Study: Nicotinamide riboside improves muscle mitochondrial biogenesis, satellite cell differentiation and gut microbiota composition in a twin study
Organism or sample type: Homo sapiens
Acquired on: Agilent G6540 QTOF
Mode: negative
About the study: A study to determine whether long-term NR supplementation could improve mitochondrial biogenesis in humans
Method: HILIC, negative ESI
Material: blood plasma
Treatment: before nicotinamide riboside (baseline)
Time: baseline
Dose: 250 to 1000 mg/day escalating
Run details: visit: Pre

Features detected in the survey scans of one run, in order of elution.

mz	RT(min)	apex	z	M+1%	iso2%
659.005	1.93	7.6e2	-	-	-
741.004	1.93	7.6e2	-	-	-
480.998	1.94	9.9e2	-	-	-
334.995	1.94	9.7e2	-	-	-
240.992	1.94	7.8e2	-	-	-
332.995	1.95	8.5e2	-	-	-
919.007	1.95	7.6e2	-	-	-
590.992	1.95	7.5e2	-	-	-
306.995	1.96	1.1e3	-	-	-
608.996	1.96	8.5e2	-	-	-
348.992	1.96	8.2e2	-	-	-
735.006	1.97	8.8e2	-	-	-
694.996	1.97	8.2e2	-	-	-
456.994	1.97	7.9e2	-	-	-
263.104	1.97	7.6e2	-	-	-
338.990	1.98	1.1e3	-	-	-
512.998	1.98	8.8e2	-	-	-
356.989	1.98	8.8e2	-	-	-
526.997	1.98	8.6e2	-	-	-
586.996	1.98	8.2e2	-	-	-
709.004	1.98	8.0e2	-	-	-
416.998	1.98	7.9e2	-	-	-
763.003	1.98	7.5e2	-	-	-
619.005	1.99	8.1e2	-	-	-
448.991	1.99	7.9e2	-	-	-
392.989	1.99	7.8e2	-	-	-
733.005	1.99	7.7e2	-	-	-
410.987	1.99	7.5e2	-	-	-
482.999	2.00	9.6e2	-	-	-
514.998	2.00	8.8e2	-	-	-
581.000	2.00	8.0e2	-	-	-
382.997	2.01	1.1e3	-	-	-
452.994	2.01	9.8e2	-	-	-
468.995	2.01	9.8e2	-	-	-
769.005	2.01	8.6e2	-	-	-
487.002	2.01	7.8e2	-	-	-
859.006	2.01	7.6e2	-	-	-
314.994	2.02	1.0e3	-	-	-
634.998	2.02	9.1e2	-	-	-
338.996	2.02	9.0e2	-	-	-
292.988	2.02	7.8e2	-	-	-
756.992	2.02	7.7e2	-	-	-
300.995	2.03	1.1e3	-	-	-
259.001	2.03	9.2e2	-	-	-
524.991	2.03	8.5e2	-	-	-
418.997	2.04	1.1e3	-	-	-
761.003	2.04	1.0e3	-	-	-
466.995	2.04	9.4e2	-	-	-
230.988	2.04	9.2e2	-	-	-
442.991	2.04	8.6e2	-	-	-
663.004	2.04	7.8e2	-	-	-
298.996	2.04	7.8e2	-	-	-
721.007	2.04	7.6e2	-	-	-
404.995	2.05	9.9e2	-	-	-
530.997	2.05	8.7e2	-	-	-
434.999	2.05	8.3e2	-	-	-
757.006	2.05	8.3e2	-	-	-
499.002	2.05	8.0e2	-	-	-
500.991	2.06	9.7e2	-	-	-
577.005	2.06	9.6e2	-	-	-
422.997	2.06	9.5e2	-	-	-
539.001	2.06	9.5e2	-	-	-
545.000	2.06	8.4e2	-	-	-
635.005	2.06	8.2e2	-	-	-
372.997	2.06	8.0e2	-	-	-
587.002	2.07	8.6e2	-	-	-
318.985	2.07	8.4e2	-	-	-
582.999	2.07	8.3e2	-	-	-
506.995	2.07	8.1e2	-	-	-
673.000	2.07	7.9e2	-	-	-
639.004	2.07	7.6e2	-	-	-
372.990	2.07	7.5e2	-	-	-
705.002	2.08	9.7e2	-	-	-
500.997	2.08	9.5e2	-	-	-
454.998	2.09	1.2e3	-	-	-
430.997	2.09	1.0e3	-	-	-
667.001	2.09	9.5e2	-	-	-
590.997	2.09	9.2e2	-	-	-
341.003	2.09	9.2e2	-	-	-
488.995	2.09	8.9e2	-	-	-
598.997	2.09	8.7e2	-	-	-
518.997	2.09	8.5e2	-	-	-
478.998	2.09	7.7e2	-	-	-
645.000	2.09	7.6e2	-	-	-
486.993	2.10	1.0e3	-	-	-
584.998	2.10	9.5e2	1	49	-
250.994	2.10	9.3e2	-	-	-
508.994	2.10	9.1e2	-	-	-
805.005	2.10	8.0e2	-	-	-
574.999	2.10	7.7e2	-	-	-
470.995	2.11	1.1e3	-	-	-
753.005	2.11	8.4e2	-	-	-
362.996	2.11	8.3e2	-	-	-
841.010	2.11	7.8e2	-	-	-
440.995	2.12	1.1e3	-	-	-
626.998	2.12	8.0e2	-	-	-
529.000	2.12	7.9e2	-	-	-
654.991	2.12	7.8e2	-	-	-
786.998	2.12	7.8e2	-	-	-
423.001	2.13	9.3e2	-	-	-
711.005	2.13	8.3e2	-	-	-
795.005	2.13	8.2e2	-	-	-
402.998	2.13	8.0e2	-	-	-
759.004	2.13	7.6e2	-	-	-
426.985	2.14	9.4e2	-	-	-
460.999	2.14	8.1e2	-	-	-
342.984	2.14	7.7e2	-	-	-
564.997	2.15	1.0e3	-	-	-
476.988	2.15	9.8e2	-	-	-
256.986	2.15	8.2e2	-	-	-
494.994	2.15	7.7e2	-	-	-
596.999	2.16	1.0e3	-	-	-
468.993	2.16	9.8e2	-	-	-
461.000	2.16	9.6e2	-	-	-
588.990	2.16	8.5e2	-	-	-
528.989	2.16	7.8e2	-	-	-
392.988	2.16	7.8e2	-	-	-
280.985	2.16	7.6e2	-	-	-
492.999	2.16	7.6e2	-	-	-
406.995	2.17	1.1e3	-	-	-
298.996	2.17	9.4e2	-	-	-
372.997	2.17	9.4e2	-	-	-
620.999	2.17	8.1e2	-	-	-
601.000	2.17	7.7e2	-	-	-
707.004	2.18	9.6e2	-	-	-
344.980	2.18	9.5e2	-	-	-
533.000	2.18	9.5e2	-	-	-
498.995	2.18	9.0e2	-	-	-
242.988	2.18	7.7e2	-	-	-
739.005	2.18	7.6e2	-	-	-
763.002	2.19	9.9e2	-	-	-
622.999	2.19	8.1e2	-	-	-
661.008	2.19	8.0e2	-	-	-
338.993	2.19	7.8e2	-	-	-
685.002	2.19	7.5e2	-	-	-
368.989	2.20	1.1e3	-	-	-
490.996	2.20	9.6e2	-	-	-
550.995	2.20	9.3e2	-	-	-
424.989	2.20	8.6e2	-	-	-
652.999	2.20	8.4e2	-	-	-
565.002	2.20	8.4e2	-	-	-
448.995	2.20	8.1e2	-	-	-
306.992	2.20	7.7e2	-	-	-
434.998	2.21	9.1e2	-	-	-
400.993	2.21	8.8e2	-	-	-
650.997	2.21	8.4e2	-	-	-
727.002	2.21	7.9e2	-	-	-
468.987	2.21	7.6e2	-	-	-
432.995	2.22	1.0e3	-	-	-
665.008	2.22	8.0e2	-	-	-
815.004	2.22	7.9e2	-	-	-
388.991	2.23	9.3e2	-	-	-
561.001	2.23	9.2e2	-	-	-
456.999	2.24	1.0e3	-	-	-
378.995	2.24	9.7e2	-	-	-
613.001	2.24	8.6e2	-	-	-
542.995	2.24	8.4e2	-	-	-
594.999	2.24	8.4e2	-	-	-
256.990	2.24	8.2e2	-	-	-
416.993	2.24	7.8e2	-	-	-
732.997	2.24	7.5e2	-	-	-
495.003	2.25	9.4e2	-	-	-
651.005	2.25	8.9e2	-	-	-
692.989	2.25	8.9e2	-	-	-
338.998	2.25	8.7e2	-	-	-
567.000	2.26	1.0e3	-	-	-
515.000	2.26	9.7e2	-	-	-
518.996	2.26	8.5e2	-	-	-
590.998	2.26	8.2e2	-	-	-
847.008	2.26	8.1e2	-	-	-
486.996	2.26	8.1e2	-	-	-
461.007	2.26	7.7e2	-	-	-
584.994	2.27	9.7e2	-	-	-
516.997	2.27	9.4e2	-	-	-
580.991	2.27	9.0e2	-	-	-
468.995	2.27	8.9e2	-	-	-
602.995	2.27	8.5e2	-	-	-
547.003	2.27	8.4e2	-	-	-
492.989	2.27	8.4e2	-	-	-
482.993	2.28	9.2e2	-	-	-
472.997	2.28	8.6e2	-	-	-
298.996	2.28	8.4e2	-	-	-
424.990	2.28	8.3e2	-	-	-
336.987	2.29	1.0e3	-	-	-
538.996	2.29	1.0e3	-	-	-
502.993	2.29	9.4e2	-	-	-
464.995	2.29	9.2e2	-	-	-
548.996	2.29	8.6e2	-	-	-
366.988	2.29	8.2e2	-	-	-
641.000	2.29	8.0e2	-	-	-
755.001	2.29	7.7e2	-	-	-
396.993	2.30	9.4e2	-	-	-
647.001	2.30	9.0e2	1	42	-
341.005	2.30	9.0e2	-	-	-
676.998	2.30	8.7e2	-	-	-
715.005	2.30	8.0e2	-	-	-
302.990	2.30	7.9e2	-	-	-
240.990	2.30	7.6e2	-	-	-
467.000	2.31	8.7e2	-	-	-
474.991	2.31	8.3e2	-	-	-
